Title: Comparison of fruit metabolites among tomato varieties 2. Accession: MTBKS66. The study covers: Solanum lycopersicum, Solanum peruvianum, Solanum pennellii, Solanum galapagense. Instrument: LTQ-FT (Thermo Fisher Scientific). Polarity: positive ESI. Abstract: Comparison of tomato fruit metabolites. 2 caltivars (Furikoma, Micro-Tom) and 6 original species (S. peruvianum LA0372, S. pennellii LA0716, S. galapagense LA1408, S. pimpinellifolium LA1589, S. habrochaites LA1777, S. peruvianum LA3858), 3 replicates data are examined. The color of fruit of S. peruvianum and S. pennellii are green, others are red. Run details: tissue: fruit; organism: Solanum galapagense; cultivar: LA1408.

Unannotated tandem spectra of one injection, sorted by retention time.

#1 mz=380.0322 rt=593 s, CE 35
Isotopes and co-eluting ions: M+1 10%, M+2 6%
large (> 10 %): [311.9606]

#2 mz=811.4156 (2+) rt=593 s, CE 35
large (> 10 %): [736.7069, 680.2239, 737.4118, 788.5338, 680.9651, 1165.5162, 722.7657, 666.2137, 1164.5269]
small (≤ 10 %): [1066.4448, 1222.5188, 793.8727, 1065.4440, 667.0221, 728.0103, 1166.5327, 1221.4554, 995.3996, 723.3964, 802.1380, 794.5701, 1223.3896, 793.2693, 994.3669, 1067.4878, 1359.6183]

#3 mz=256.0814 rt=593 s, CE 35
large (> 10 %): [124.0273]

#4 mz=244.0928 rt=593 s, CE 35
large (> 10 %): [112.0654]

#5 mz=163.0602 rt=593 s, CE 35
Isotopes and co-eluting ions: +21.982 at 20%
large (> 10 %): [145.1168, 89.1089, 135.1699, 121.0956, 154.0705, 115.0641]
small (≤ 10 %): [91.1284, 142.1329, 132.0501, 102.0633, 127.0021, 147.0737, 105.1093, 106.0050, 97.0556, 120.0017, 151.0817]

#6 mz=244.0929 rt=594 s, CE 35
large (> 10 %): [112.1036]

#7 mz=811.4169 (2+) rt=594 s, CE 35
large (> 10 %): [736.8234, 680.2241, 737.5443, 1165.5610, 788.4985, 681.0242, 723.0159, 793.6547, 666.1613]
small (≤ 10 %): [1066.4749, 1222.4763, 1164.6190, 728.2590, 1166.5050, 802.1953, 666.8328, 794.4269, 789.5083, 995.5425, 1221.4503, 1065.3972, 780.4913, 723.9430, 308.2662, 456.3091, 1223.5503, 1359.6512]

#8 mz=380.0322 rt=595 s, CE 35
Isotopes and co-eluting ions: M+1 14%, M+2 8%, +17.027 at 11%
large (> 10 %): [311.9942]

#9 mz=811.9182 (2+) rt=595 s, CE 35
large (> 10 %): [737.4772, 680.5496, 736.6415, 788.7823, 1166.5647, 681.3501, 794.3161, 1165.5256]
small (≤ 10 %): [723.4003, 666.8603, 789.5776, 728.5875, 802.5300, 1066.5283, 1223.5104, 1065.5564, 1067.4927, 666.1028, 722.7698, 738.6273, 1164.5122, 1222.4836, 996.3882, 995.4922, 1167.7681, 1224.4832, 308.2758]

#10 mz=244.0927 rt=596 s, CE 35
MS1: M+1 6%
large (> 10 %): [112.0790]

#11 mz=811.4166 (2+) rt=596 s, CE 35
large (> 10 %): [736.7340, 680.2335, 737.4496, 788.2933, 1165.4915, 680.9356, 722.7298, 666.1711]
small (≤ 10 %): [1164.4841, 793.9802, 728.2834, 788.9744, 1065.5139, 1222.5215, 1166.5525, 1066.4805, 1221.7183, 723.4078, 793.1816, 308.2323, 801.8603, 995.4329, 1223.5847, 666.8708, 994.3994]

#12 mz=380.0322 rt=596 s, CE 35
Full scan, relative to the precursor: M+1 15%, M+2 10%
large (> 10 %): [311.9205]

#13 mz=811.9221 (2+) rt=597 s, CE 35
large (> 10 %): [737.5023, 680.6902, 736.8076, 788.7967, 1166.4971, 723.1376, 794.1917, 1165.5100, 681.4689, 666.8322]
small (≤ 10 %): [666.1862, 789.4493, 1067.4390, 1223.6003, 1164.4789, 728.7122, 1066.4768, 1222.5750, 679.7795, 723.9929, 308.2698, 1167.5247, 995.4876, 738.4510, 1065.5244, 1221.6077, 727.8337, 802.6357, 672.0331, 439.1882, 996.4643]

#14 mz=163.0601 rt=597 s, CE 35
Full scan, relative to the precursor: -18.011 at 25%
large (> 10 %): [145.0462, 135.0380, 142.1294, 89.1177, 121.0838, 101.0081, 114.9618]
small (≤ 10 %): [106.0376, 132.1387, 154.0108, 91.1127, 150.8856, 131.1495, 127.0158, 146.9650, 146.1288, 99.0233, 73.0682]

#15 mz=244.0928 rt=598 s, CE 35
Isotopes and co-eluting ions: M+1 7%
large (> 10 %): [112.0861]

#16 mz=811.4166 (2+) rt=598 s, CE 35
large (> 10 %): [736.8091, 680.2379, 737.4584, 788.4603, 1165.4712, 666.3893, 722.9623, 680.9970]
small (≤ 10 %): [1222.5671, 1164.4713, 793.3511, 794.1122, 1066.4202, 995.4341, 1166.4326, 1065.4064, 728.6345, 727.8070, 1223.6316, 308.1606, 802.0793, 994.3267, 1221.5447, 1067.4568]

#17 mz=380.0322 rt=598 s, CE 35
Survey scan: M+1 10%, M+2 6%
large (> 10 %): [311.9471]

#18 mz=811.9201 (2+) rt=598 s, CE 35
large (> 10 %): [737.3348, 680.9737, 736.6716, 738.0420, 680.2075, 788.8563, 1166.5383, 723.3634, 667.0709, 1165.5720, 666.3370]
small (≤ 10 %): [794.5413, 1223.6771, 728.0662, 1164.6140, 1222.6993, 802.5984, 793.8817, 1067.4597, 1066.4829, 789.5760, 722.4697, 996.4709, 1167.6208, 995.4048, 729.0382, 308.3388, 1221.5729, 682.0955, 1065.3607, 723.9832, 658.5005, 994.3652, 456.3261, 671.7494, 1224.6504]

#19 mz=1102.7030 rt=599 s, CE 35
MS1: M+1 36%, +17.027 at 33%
large (> 10 %): [666.3887, 665.3295, 1084.5135, 648.2119, 1044.4360, 647.1533, 486.3642, 485.3442, 892.4177]
small (≤ 10 %): [893.4337, 989.4279, 607.2135, 608.3848, 487.3902, 504.3500, 339.2133, 632.3400, 505.3982, 971.4513, 876.2896, 891.3784, 860.2222, 970.7338, 372.3602, 391.3125, 746.4261, 633.2285, 1074.4192, 713.4274, 620.3711, 874.4324, 833.4517, 730.2039, 638.3025, 617.3816, 818.2101]

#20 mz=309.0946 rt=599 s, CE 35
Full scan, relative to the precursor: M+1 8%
large (> 10 %): [180.0737, 179.0532, 163.0170, 234.0711, 162.0249, 291.1266]
small (≤ 10 %): [233.0722, 144.0710, 292.1778, 145.1376]

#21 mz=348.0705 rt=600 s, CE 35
large (> 10 %): [136.0658]
small (≤ 10 %): [119.1305]

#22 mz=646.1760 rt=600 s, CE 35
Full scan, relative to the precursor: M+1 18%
large (> 10 %): [628.2431, 454.1857, 515.4359, 466.2516, 464.2917, 448.4131, 483.9916, 388.2971, 481.4620, 453.4198, 445.3417, 436.0669]
small (≤ 10 %): [560.3069, 215.2274, 627.1752, 308.2181, 319.0408, 260.3003, 258.3150, 531.7711, 418.0347, 242.0707, 517.1844]

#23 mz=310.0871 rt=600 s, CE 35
large (> 10 %): [181.0761, 164.1012, 235.0675, 179.0459, 180.2118]
small (≤ 10 %): [292.1475, 282.0857, 162.1575, 293.2390, 146.0960, 267.9770, 246.0236]

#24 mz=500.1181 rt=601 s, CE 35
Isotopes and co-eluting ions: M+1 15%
large (> 10 %): [482.1924, 483.0153, 308.0684, 290.1664, 371.1556, 410.1137, 267.8839, 304.3807, 337.9610, 421.9992]
small (≤ 10 %): [349.0997, 264.0073, 278.1395, 325.2016, 470.9703, 446.1607, 377.3500, 162.1559, 407.2902, 316.3384, 470.2381, 423.3722, 386.1171]

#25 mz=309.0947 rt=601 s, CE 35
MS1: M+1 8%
large (> 10 %): [180.0273, 179.0124, 163.0946, 162.0312, 234.0645, 291.0971]
small (≤ 10 %): [233.1029, 292.1924, 273.1756, 144.0936, 145.0822, 116.1188]

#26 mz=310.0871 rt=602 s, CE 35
large (> 10 %): [181.0905, 164.0908, 235.0521, 179.0512, 282.0548]
small (≤ 10 %): [180.0799, 246.0287, 292.1701, 268.0067, 243.9920, 161.9910, 293.2122, 163.0756, 146.0750]

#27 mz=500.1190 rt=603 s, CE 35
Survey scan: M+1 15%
large (> 10 %): [308.1457, 471.1867, 282.8289, 307.2851, 205.1548, 303.9621, 481.9853, 400.9815]

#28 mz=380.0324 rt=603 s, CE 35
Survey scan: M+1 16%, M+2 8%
large (> 10 %): [311.9515]

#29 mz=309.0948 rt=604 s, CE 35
large (> 10 %): [180.0448, 178.9818, 162.0530, 163.0615, 234.0793, 291.0783]
small (≤ 10 %): [245.0553, 213.1327, 233.1279, 281.0685, 292.1356, 273.2132, 174.9863, 143.9594, 145.1239, 246.1376, 266.8985]

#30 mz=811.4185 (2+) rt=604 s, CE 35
large (> 10 %): [737.0341, 680.3709, 788.5170, 723.0785, 1165.5454, 666.4099, 793.6401, 736.3199]
small (≤ 10 %): [1164.6602, 1066.4911, 1222.5858, 1166.5626, 681.3610, 728.4562, 801.8240, 1221.4860, 1065.5054, 995.4301, 727.6342, 1067.3953, 1223.6360, 994.4355, 794.5474, 780.4622, 802.5288]

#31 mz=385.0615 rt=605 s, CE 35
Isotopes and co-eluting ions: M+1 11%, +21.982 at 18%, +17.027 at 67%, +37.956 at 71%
large (> 10 %): [193.0630, 174.9562, 129.1099, 147.1050]
small (≤ 10 %): [139.0189, 157.0688, 367.2394, 325.0925, 204.1672]

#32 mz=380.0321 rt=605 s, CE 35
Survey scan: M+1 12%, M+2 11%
large (> 10 %): [311.9779]

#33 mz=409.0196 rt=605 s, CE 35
large (> 10 %): [390.9450, 319.0016]
small (≤ 10 %): [347.0360, 363.0103, 373.0047, 274.9245]

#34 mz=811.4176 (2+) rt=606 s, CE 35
large (> 10 %): [736.8187, 680.3815, 737.5242, 788.5238, 1165.5144, 723.1475, 666.1913]
small (≤ 10 %): [1066.4395, 1166.5393, 794.0572, 1222.5669, 1164.4624, 1065.4397, 728.5952, 727.8519, 793.2579, 681.3822, 1221.6628, 722.4547, 308.2766, 1067.5144, 995.4292, 682.5990, 1223.6267, 666.8439, 994.5714]

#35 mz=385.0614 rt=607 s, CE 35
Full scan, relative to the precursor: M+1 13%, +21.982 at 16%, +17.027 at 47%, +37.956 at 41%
large (> 10 %): [192.9958, 174.9317, 129.0501, 139.1024, 147.0689]
small (≤ 10 %): [157.0435, 367.1495, 221.9410]

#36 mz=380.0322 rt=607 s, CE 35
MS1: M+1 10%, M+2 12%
large (> 10 %): [311.9398]

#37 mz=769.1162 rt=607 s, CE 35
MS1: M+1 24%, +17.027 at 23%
large (> 10 %): [557.3875]

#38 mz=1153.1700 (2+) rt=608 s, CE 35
large (> 10 %): [1019.2229, 1021.0876]

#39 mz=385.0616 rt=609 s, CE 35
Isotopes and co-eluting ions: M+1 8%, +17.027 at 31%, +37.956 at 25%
large (> 10 %): [193.0338, 175.0043, 147.1067, 129.0561, 139.0475]
small (≤ 10 %): [367.2103, 157.0786]

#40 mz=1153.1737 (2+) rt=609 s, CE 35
large (> 10 %): [1107.5735]
